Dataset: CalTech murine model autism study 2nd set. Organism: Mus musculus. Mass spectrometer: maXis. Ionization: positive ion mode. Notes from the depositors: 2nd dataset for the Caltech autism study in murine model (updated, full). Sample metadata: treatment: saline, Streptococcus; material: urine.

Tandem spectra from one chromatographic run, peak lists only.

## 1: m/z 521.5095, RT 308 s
strong (>30%): 507.4965
medium (5-30%): 234.0893 238.9475 244.9680 302.9055 318.7116 335.0997 346.1217 348.2619 390.2825 392.4649 432.4847 449.0305 449.9531 457.0055 458.7512 475.1443 498.3987 498.4884 499.0051 510.5006 514.3324

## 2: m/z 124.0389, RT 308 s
strong (>30%): 124.0375
medium (5-30%): 79.0553 113.9622

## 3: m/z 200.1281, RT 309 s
strong (>30%): 125.0949 200.1265
medium (5-30%): 116.9702 126.1010 132.9588 135.9397 140.9580 149.0962 155.1423 156.9824 165.0466 176.9778 181.1226 182.1265 189.0804 190.0608 194.0258 198.0734

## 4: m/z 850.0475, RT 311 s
strong (>30%): 808.0035
medium (5-30%): 134.9957 337.9329 340.9218 564.9655 583.9725 655.9595 671.4733 676.0016 676.9808 687.4457 807.9276 809.0051 809.9928 826.8971 850.0491
weak (<5%): 163.0337 245.1941 333.9964 347.2464 692.6177 726.9289

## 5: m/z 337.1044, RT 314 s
strong (>30%): 337.1029
medium (5-30%): 85.0644 122.0975 165.0945 177.9565 195.0281 206.0850 243.0308 243.9286 256.1447 258.9597 267.0020 294.9287 295.0142 299.2370 304.0315 308.8891 319.1646 319.1925 325.0045 335.2038 335.2257

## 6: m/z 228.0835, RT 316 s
strong (>30%): 98.9746 135.0775 181.0865 182.0894 200.0550
medium (5-30%): 93.0689 116.9871 136.0845 146.9609 146.9940 159.1159 170.0429 170.9960 177.0063 179.0489 183.0850 195.0177 200.2129 204.0668 207.9808 209.0496 225.0297

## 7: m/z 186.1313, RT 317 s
strong (>30%): 145.1012 163.1144 181.0159 181.1244
medium (5-30%): 75.0256 81.0659 84.9584 93.0350 95.0168 98.9865 117.9796 141.0568 141.0838 144.0003 149.0001 157.0402 161.9426 163.0043 163.0923 164.1152 181.9602

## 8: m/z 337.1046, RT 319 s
strong (>30%): 337.1030
medium (5-30%): 105.0687 158.9621 161.0202 184.0339 198.9964 212.1297 226.9649 232.9684 233.1134 234.9871 251.1241 260.0755 271.1009 276.2684 289.9810 291.1099 292.1053 294.0793 313.1329 335.0563 335.2279

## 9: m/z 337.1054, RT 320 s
strong (>30%): 337.1077
medium (5-30%): 110.0632 121.1001 147.9944 194.9878 201.1365 202.1051 206.0395 221.1403 229.1968 254.9983 258.8760 275.0837 276.1950 278.9498 308.9049 335.2124
weak (<5%): 192.0972 195.0703

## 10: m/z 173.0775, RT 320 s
strong (>30%): 132.0036 150.0147 173.0781
medium (5-30%): 118.9961 122.0200 129.0643 130.0433 131.9337 137.9636 167.9469 168.0323

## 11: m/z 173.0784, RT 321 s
strong (>30%): 150.0150
medium (5-30%): 84.9584 125.9851 132.0028 132.9753 135.0071 143.9736 149.9383 156.9806 167.0192 169.9431
weak (<5%): 104.0056

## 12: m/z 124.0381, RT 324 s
strong (>30%): 123.0541 124.0386
medium (5-30%): 124.0200 124.1151

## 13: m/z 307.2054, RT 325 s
strong (>30%): 182.1171 307.2009
medium (5-30%): 83.0869 117.0880 122.0935 123.0983 163.0069 164.1020 180.0961 181.1143 183.0845 212.0125 225.0480 247.1826 248.0494 248.1885 249.1517 256.9520 265.0113 278.9975 289.2740 305.0499

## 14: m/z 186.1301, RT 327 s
strong (>30%): 145.1042 163.1116 186.1301
medium (5-30%): 75.0142 89.0420 107.0521 109.0959 116.9933 127.0968 128.9526 133.9739 148.9550 159.0340 163.0042 163.0483 163.1745 164.1147 165.0602 181.1003 181.1278 181.9551

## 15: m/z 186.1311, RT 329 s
strong (>30%): 163.1138 181.1227 186.1311
medium (5-30%): 93.0367 107.0468 119.9729 127.0902 131.9784 135.9478 141.0327 144.9938 161.9660 163.9266 164.0629 164.1254 165.0912 165.1157 170.0561 181.9514 182.1255 182.9498 182.9857

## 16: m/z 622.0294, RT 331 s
strong (>30%): 622.0269
medium (5-30%): 158.9626 180.0045 196.9234 245.9092 245.9374 246.9234 320.1301 324.9808 327.1336 330.0153 365.4181 372.9437 392.9511 409.2731 463.1376 491.1874 541.5368 553.8566 560.8105 568.4816 604.4892

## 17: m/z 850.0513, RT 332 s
strong (>30%): 808.0017 850.0487
medium (5-30%): 83.0179 145.1044 153.0004 175.9908 182.9635 210.8989 247.9290 299.9224 450.2380 455.9306 456.3594 662.3455 675.9810 695.9910 737.0884 783.8694 807.9111 809.0096 809.9571 812.1320

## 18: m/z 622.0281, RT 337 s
strong (>30%): 622.0258
medium (5-30%): 135.0027 173.1350 189.9317 246.9196 265.9465 267.1969 268.1808 276.9086 300.9010 307.3155 312.9843 339.2264 363.2522 368.2604 396.0121 424.9449 427.2942 516.9265 520.9381 558.0107 618.8822

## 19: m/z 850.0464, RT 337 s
strong (>30%): 808.0026
medium (5-30%): 132.9777 227.1035 245.9395 246.9226 247.9393 260.1210 431.8998 438.7983 449.9599 452.9509 480.0289 563.9603 576.7117 583.9669 675.9824 715.9823 794.3060 808.9933 809.6988 827.4277 844.7964

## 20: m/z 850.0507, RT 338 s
strong (>30%): 808.0048 850.0515
medium (5-30%): 175.9904 180.1154 201.0370 236.9659 255.0855 306.7859 339.9369 390.2019 398.8960 469.2083 497.5447 518.2457 543.9639 577.0323 583.9798 590.8447 675.9611 716.1020 742.5692 808.9875

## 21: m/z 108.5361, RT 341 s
strong (>30%): 87.0055 96.0131
medium (5-30%): 77.9964 100.1043

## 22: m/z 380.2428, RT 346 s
strong (>30%): 380.2412
medium (5-30%): 85.0284 120.0143 159.1146 223.0292 224.8890 232.0889 232.1184 232.9465 240.9575 274.0995 331.2187 331.8985 338.9463 352.8849
weak (<5%): 134.1066 244.9468 251.0846 284.1182 308.9107 328.9247 361.1739

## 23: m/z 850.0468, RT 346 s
strong (>30%): 807.9984 850.0483
medium (5-30%): 142.1175 244.9574 257.9398 339.9507 348.9811 359.9406 360.9415 410.0036 471.9695 543.9745 593.4428 671.7877 675.9727 697.3332 807.5300 807.9221 808.9645 809.0137 810.0085 842.1594

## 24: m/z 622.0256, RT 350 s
strong (>30%): 622.0293
medium (5-30%): 122.0594 250.9333 289.9944 318.0844 343.9522 354.9425 357.3319 365.4382 368.8356 404.8872 414.8545 415.9862 423.1974 430.1391 476.2057 492.8908 534.8228 539.8412 540.0054 558.0214 618.3602

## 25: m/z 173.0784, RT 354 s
strong (>30%): 150.0139 173.0783
medium (5-30%): 122.0219 131.9233 132.0056 149.9325 151.0068 154.0751 154.9670
weak (<5%): 141.9602

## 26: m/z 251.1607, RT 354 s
strong (>30%): 251.1609
medium (5-30%): 119.0453 133.9659 191.0216 193.0729 198.0970 198.9471 209.9644 215.0033 227.1812 230.1248 232.0639

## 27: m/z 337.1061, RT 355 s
strong (>30%): 335.2201 337.1053
medium (5-30%): 83.0230 158.9629 214.9225 232.9572 259.0351 265.0917 266.9258 277.9888 279.2310 282.0794 289.1921 294.8556 315.9598 324.9731
weak (<5%): 80.9479 250.8984 293.8690 334.9496

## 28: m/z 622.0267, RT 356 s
strong (>30%): 622.0320
medium (5-30%): 80.9474 227.9357 244.9263 245.9408 247.9152 251.8820 261.9477 267.9151 274.9349 322.8645 342.6985 351.2050 379.1776 393.9931 456.0312 469.0051 497.8859 504.9601 575.8032 576.9045 602.9736

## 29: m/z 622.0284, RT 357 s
strong (>30%): 622.0290
medium (5-30%): 158.9647 182.9708 203.0341 206.9766 247.0830 267.9211 289.9438 294.1662 316.9581 331.9541 400.9706 424.8632 428.9201 451.2812 477.9846 507.7675 531.0818 562.9573
weak (<5%): 220.8573 243.9361 247.9312

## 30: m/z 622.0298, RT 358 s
strong (>30%): 622.0281
medium (5-30%): 199.1085 234.9202 246.9064 250.9043 265.9400 280.9438 292.9330 300.9825 306.8856 306.9761 390.8895 391.9827 409.1065 413.9887 416.9228 446.9173 476.9900 540.0081 558.0204 592.4560 619.3301

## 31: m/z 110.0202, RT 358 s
strong (>30%): 87.0061 96.0088 99.0157
medium (5-30%): 97.0072

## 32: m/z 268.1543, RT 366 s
strong (>30%): 151.1105 268.1558
medium (5-30%): 122.0735 152.1174
weak (<5%): 84.9621 151.0773 165.1293 175.1108 193.1215 216.9801 234.2718

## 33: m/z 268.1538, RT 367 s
strong (>30%): 151.1123 268.1563
medium (5-30%): 134.9390 152.1128 171.1861 181.1622 193.1174 226.9790 229.2151 249.0875 249.1468
weak (<5%): 154.9996 170.9614 200.9339 202.9487 241.1092 264.9706

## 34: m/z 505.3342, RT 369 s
strong (>30%): 505.3307
weak (<5%): 184.9095 188.9976 240.9751 251.0809 251.2035 275.0154 279.0988 334.9207 358.8962 366.8839 377.8989 378.9254 389.2010 407.4656 420.1036 436.0448 445.9268 449.9170 464.1083 502.4518 503.2057

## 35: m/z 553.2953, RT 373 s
strong (>30%): 553.2944
medium (5-30%): 113.9691 115.9598 130.0860 134.9742 234.8890 242.1305 261.0486 263.8802 331.1507 344.9968 356.9016 386.9903 448.9484 454.9261 497.9514 507.1235 516.5161 519.9796 526.9880 527.4840 541.5075

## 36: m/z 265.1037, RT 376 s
strong (>30%): 265.1031
medium (5-30%): 134.0610 152.9361 183.0461 183.1022 200.9583 232.9415

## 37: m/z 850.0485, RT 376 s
strong (>30%): 807.9980
medium (5-30%): 86.0995 199.1080 236.9592 321.1747 369.8777 543.9622 550.1929 564.3105 675.9919 757.2574 809.0215 827.7499 850.0499
weak (<5%): 350.9331 412.8173 445.2392 546.1857 563.9747 601.2695 693.8633 809.6479

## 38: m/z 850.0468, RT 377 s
strong (>30%): 808.0018 850.0400
medium (5-30%): 176.9943 217.0864 227.9389 245.9367 306.1903 308.9015 411.9190 543.9263 632.9738 636.8989 654.8804 675.9660 676.9918 711.0709 728.7738 732.5142 807.8774 809.0046 810.0162 846.9881

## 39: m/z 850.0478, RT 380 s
strong (>30%): 808.0020
medium (5-30%): 132.9865 136.0747 245.9415 247.9422 299.1097 319.9382 432.8953 469.9275 490.1399 655.9935 675.9747 694.4382 706.9232 733.8669 753.3239 784.9038 806.8349 809.0033 837.0932 847.6871 850.0561

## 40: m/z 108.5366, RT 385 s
strong (>30%): 86.0061 87.0045
medium (5-30%): 95.0104 97.0092

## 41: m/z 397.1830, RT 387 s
strong (>30%): 397.1847
medium (5-30%): 353.7321
weak (<5%): 104.9957 198.8629 227.0571 230.8781 230.9966 241.1171 247.8956 256.8807 267.9309 310.9389 320.9916 327.1947 337.1082 344.9567 346.9096 351.0447 356.4301 357.2340 359.1572 395.2227

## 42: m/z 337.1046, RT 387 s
strong (>30%): 337.1021
medium (5-30%): 157.0047 158.9682 166.1890 212.9515 234.9385 249.1117 261.0655 268.9324 273.0970 277.1681 281.1355 292.8976 310.8955 326.3924 335.1514 335.2121
weak (<5%): 278.9155 313.0107 332.2274

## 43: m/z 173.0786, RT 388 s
strong (>30%): 132.0019 150.0137
medium (5-30%): 125.0303 125.9901 130.0827 131.9224 138.9865 149.9380 149.9903 152.0748 162.0089

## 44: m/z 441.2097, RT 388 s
strong (>30%): 441.2133
medium (5-30%): 158.9643 173.0494 178.9247 224.9359 255.1557 330.8860 338.9140 353.1542 354.8594 370.9271 384.9738 397.0497 405.2315 410.6715 418.2824
weak (<5%): 135.0022 260.8755 373.9961

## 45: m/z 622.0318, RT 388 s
strong (>30%): 622.0283
medium (5-30%): 162.9662 206.7726 245.9405 268.9856 275.0021 282.9128 350.8899 353.1941 367.1823 372.9664 373.9784 398.9227 427.1250 444.9240 450.8902 455.9615 472.8564 475.9949 485.0841 576.8613 592.4858

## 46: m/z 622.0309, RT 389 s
strong (>30%): 622.0278
medium (5-30%): 175.0354 189.9947 207.9824 213.9015 269.9379 286.9369 290.9357 305.9702 321.0343 328.8512 336.9503 362.9157 371.8387 385.1538 398.8703 477.9721 478.0025 483.8860 522.9247 526.8344 558.0197

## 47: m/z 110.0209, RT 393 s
strong (>30%): 87.0033 96.0079
medium (5-30%): 89.9802 95.0151 97.0309 98.0163 99.0110 99.1263 103.9997 106.0134 107.0072 107.0294

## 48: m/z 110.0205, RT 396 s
strong (>30%): 87.0046 99.0120 99.9483
medium (5-30%): 77.0119 88.0248 96.0119 98.0189 107.0182 110.0190

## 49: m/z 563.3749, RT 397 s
strong (>30%): 563.3726
medium (5-30%): 291.2288 352.9875 358.0198 426.0004 431.9511 481.8405 485.3763 491.5115 498.4980 507.4910 519.4736 519.5052 520.8588 522.9952 543.3867 561.3484
weak (<5%): 126.0209 291.9541 348.8257 472.5064 523.9557

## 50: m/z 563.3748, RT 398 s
strong (>30%): 563.3774
medium (5-30%): 118.0906 128.1495 203.0212 221.0144 231.0297 272.9242 297.2349 340.9444 396.9633 424.4861 428.8455 442.4747 485.5449 493.1569 495.1649 498.4905 498.9814 506.9545 519.4843 525.4882 534.5170

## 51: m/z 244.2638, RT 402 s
strong (>30%): 244.2615
medium (5-30%): 155.0645 156.0160 182.9570 194.9831 220.9434

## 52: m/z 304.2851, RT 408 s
strong (>30%): 86.0583 102.0539 113.0023 120.0607 122.0790 123.0852 155.9787 186.0166 213.1479 220.9443 222.9045 223.0275 234.9656 248.9249 250.9230 257.0291 267.9808 278.9572 281.0771 289.2821 300.9352 302.2607

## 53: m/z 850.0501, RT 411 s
strong (>30%): 808.0032 850.0518
medium (5-30%): 129.1019 181.0936 319.9358 360.1885 411.9315 477.8977 510.9245 675.9819 690.8759 726.7632 741.8668 807.8842 809.0015 847.4412 847.7820 848.1074
weak (<5%): 162.0302 236.9483 251.1018 292.0992

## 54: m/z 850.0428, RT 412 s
strong (>30%): 807.9982 850.0507
medium (5-30%): 245.9348 260.1754 264.9874 266.9333 281.1162 292.9112 409.1760 530.7648 671.8695 674.8436 675.9861 695.9846 737.0152 748.0403 804.7104 807.8975 809.0160 810.7611 847.7703 848.1274

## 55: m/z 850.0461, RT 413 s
strong (>30%): 808.0016 850.0417
medium (5-30%): 86.0934 129.1010 155.0533 202.9990 208.9642 244.9228 299.9045 453.6892 599.5795 655.9648 675.9504 675.9892 695.9823 744.7247 804.4129 807.7858 807.9287 808.9317 809.0117 847.7574

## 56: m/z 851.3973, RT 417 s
strong (>30%): 437.1948
medium (5-30%): 438.1989 439.2064 807.9963 809.0001
weak (<5%): 807.9321

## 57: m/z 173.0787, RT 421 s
strong (>30%): 150.0147 173.0790
medium (5-30%): 132.0015 133.9231 149.9381 162.0052 169.0335

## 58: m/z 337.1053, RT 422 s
strong (>30%): 337.1058
medium (5-30%): 98.9873 123.0465 170.8696 183.0478 225.9030 232.9485 240.1002 248.0403 250.9348 251.0957 262.7845 278.0383 282.1079 286.0250 308.9838 309.9853 312.9773 313.9255 330.0079 335.1501 335.2155

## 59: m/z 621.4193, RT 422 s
strong (>30%): 621.4218
medium (5-30%): 227.0326 245.9119 245.9371 331.9535 353.2043 371.9549 372.9536 396.9422 425.9780 437.0005 475.9890 512.8812 540.0065 558.0151
weak (<5%): 210.9139 352.9698 480.9085 517.4378 562.7025 564.4798 576.9330

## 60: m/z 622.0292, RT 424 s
strong (>30%): 622.0278
medium (5-30%): 212.9175 226.9823 246.9488 247.9725 321.0553 331.9582 367.0252 411.9975 482.9294 510.9742 558.8499 578.0657 578.8488
weak (<5%): 173.0861 252.1139 367.7113 418.8633 449.0268 475.8902 602.0146 618.3760

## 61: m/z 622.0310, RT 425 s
strong (>30%): 622.0281
medium (5-30%): 158.9658 159.0970 227.9268 230.9853 269.9362 289.9972 290.9367 349.1710 393.9834 477.9846 504.7925 520.8320 522.9759 539.9968 558.9390 599.0071
weak (<5%): 306.8630 400.8735 410.8618 500.8870 508.9379

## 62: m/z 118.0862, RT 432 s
strong (>30%): 118.0865
medium (5-30%): 116.9718 118.1245

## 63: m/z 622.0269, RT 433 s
strong (>30%): 619.4005 622.0252
medium (5-30%): 198.8653 214.8953 245.9460 250.8029 326.9329 351.0664 378.1698 398.8676 437.1376 437.1976 540.0055 569.3759 620.4206
weak (<5%): 205.9924 309.9493 316.9417 417.1148 466.8902 469.1263 517.0811
